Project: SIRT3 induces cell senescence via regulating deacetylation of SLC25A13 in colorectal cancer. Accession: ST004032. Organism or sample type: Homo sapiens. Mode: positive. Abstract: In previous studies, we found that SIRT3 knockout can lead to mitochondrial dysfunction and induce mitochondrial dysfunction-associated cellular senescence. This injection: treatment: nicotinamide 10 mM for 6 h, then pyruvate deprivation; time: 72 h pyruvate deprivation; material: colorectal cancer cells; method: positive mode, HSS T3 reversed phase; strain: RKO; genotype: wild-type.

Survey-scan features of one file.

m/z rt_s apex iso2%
123.0549 629 3.1e6 -
346.3295 629 7.2e5 -
257.1304 629 5.7e5 -
273.1252 629 5.4e5 -
260.2360 629 4.4e5 -
466.3271 630 2.2e6 -
304.2829 630 1.8e6 -
496.3075 630 5.9e5 -
687.2118 630 5.0e5 -
93.0700 630 3.2e5 -
332.2049 630 3.2e5 -
80.0498 631 5.0e6 -
276.2671 631 1.0e6 -
454.2906 631 9.1e5 -
169.0599 631 8.8e5 -
214.2518 631 7.4e5 -
169.1215 631 3.4e5 -
445.1832 632 2.3e6 -
151.1111 632 5.7e5 -
216.0678 632 5.2e5 -
462.2097 632 5.0e5 -
353.1146 632 3.7e5 -
714.8900 632 3.5e5 -
280.2619 633 2.7e6 -
130.5211 633 9.4e5 -
467.1654 633 6.3e5 -
112.5194 633 4.4e5 -
90.0085 633 3.7e5 -
89.5068 634 4.6e6 -
223.9872 634 2.5e6 -
104.1068 634 2.4e6 -
453.1857 634 1.3e6 -
165.9821 634 1.1e6 -
205.0161 634 1.1e6 -
195.9925 634 1.0e6 -
287.6371 634 8.8e5 -
469.1597 634 8.1e5 -
99.0138 634 7.2e5 -
141.9580 634 6.6e5 -
187.9995 634 6.1e5 -
494.2761 634 6.0e5 -
111.9682 634 5.3e5 -
317.1775 634 5.1e5 -
659.8982 634 4.0e5 -
461.2808 634 3.5e5 -
354.9300 634 3.4e5 -
431.2042 635 2.2e6 -
246.1509 635 1.2e6 -
194.1167 635 8.6e5 -
378.3094 635 6.0e5 -
381.1458 635 3.4e5 -
214.1790 636 9.0e5 -
109.0222 637 3.8e6 -
104.1069 637 3.3e6 -
534.2929 637 3.2e6 9
196.0158 637 1.4e6 -
138.9947 637 1.1e6 -
234.1308 637 1.0e6 -
110.5184 637 9.7e5 -
97.5144 637 9.1e5 -
110.5200 637 7.7e5 -
239.2356 637 7.5e5 -
754.5314 637 4.9e5 -
96.8409 637 4.9e5 -
596.2608 637 4.4e5 -
224.0106 637 4.2e5 -
236.1609 637 4.1e5 -
440.7695 637 4.0e5 -
445.7332 637 3.3e5 -
316.6580 638 1.7e6 -
119.0852 638 1.6e6 -
286.2725 638 8.0e5 -
243.2054 638 7.7e5 -
782.5625 638 6.7e5 -
1013.6484 638 6.4e5 -
167.9928 638 6.3e5 -
268.2620 638 3.7e5 -
146.0805 640 4.8e5 -
445.1833 641 3.2e6 -
462.2097 641 9.6e5 -
416.1527 641 6.3e5 -
75.5753 641 5.2e5 -
324.2858 641 4.5e5 -
83.0857 641 3.5e5 -
346.3296 642 4.4e6 -
797.6332 642 1.7e6 -
317.6581 642 1.2e6 -
233.1094 642 7.0e5 -
89.0084 642 3.4e5 -
369.3458 643 1.2e6 -
90.5070 643 1.2e6 -
421.1081 643 9.4e5 -
779.6024 643 3.6e5 -
343.2935 644 3.7e6 -
240.2309 644 7.3e5 -
300.1789 644 7.0e5 -
524.7984 644 5.6e5 -
140.0699 644 3.7e5 -
596.3673 644 3.4e5 -
524.2962 644 2.0e6 -
